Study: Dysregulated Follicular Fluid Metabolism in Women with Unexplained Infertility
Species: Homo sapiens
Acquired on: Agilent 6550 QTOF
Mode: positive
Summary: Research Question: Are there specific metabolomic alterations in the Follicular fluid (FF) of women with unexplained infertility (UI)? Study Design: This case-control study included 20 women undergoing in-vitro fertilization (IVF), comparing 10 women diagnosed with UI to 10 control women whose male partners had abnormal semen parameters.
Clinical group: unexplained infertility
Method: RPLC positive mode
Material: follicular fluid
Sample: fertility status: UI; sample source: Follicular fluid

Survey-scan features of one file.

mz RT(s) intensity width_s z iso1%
876.483 997 1.9e3 118 - -
646.350 997 1.8e3 70 - -
284.290 997 1.8e3 59 - -
115.052 997 1.7e3 83 - -
392.222 997 1.6e3 32 - -
311.180 1000 9.6e3 56 1 20
383.393 1000 8.9e3 99 1 30
356.237 1000 8.8e3 78 1 30
585.261 1000 7.1e3 233 1 39
251.123 1000 6.8e3 246 - -
299.134 1000 6.4e3 233 - -
583.368 1000 4.1e3 15 - -
209.114 1000 3.9e3 44 - -
149.020 1000 3.8e3 35 - -
358.326 1000 3.4e3 134 - -
194.969 1000 3.3e3 65 - -
324.211 1000 3.0e3 253 - -
406.237 1000 2.9e3 40 - -
321.310 1000 2.7e3 35 - -
538.332 1000 2.7e3 99 - -
237.108 1000 2.5e3 48 - -
578.366 1000 2.5e3 20 - -
223.129 1000 2.3e3 59 - -
135.078 1000 2.1e3 83 - -
255.118 1000 2.1e3 45 - -
296.181 1000 2.1e3 31 - -
167.068 1000 1.9e3 24 - -
293.170 1000 1.8e3 47 - -
445.630 1000 1.7e3 31 - -
931.506 1000 1.6e3 163 - -
233.112 1000 1.6e3 105 - -
874.468 1000 1.5e3 27 - -
777.486 1000 1.5e3 25 - -
195.097 1000 1.4e3 45 - -
114.089 1000 1.4e3 58 - -
730.529 1004 6.5e3 29 - -
534.364 1004 6.5e3 10 - -
627.526 1004 4.3e3 15 - -
408.362 1004 4.0e3 175 - -
364.336 1004 4.0e3 15 - -
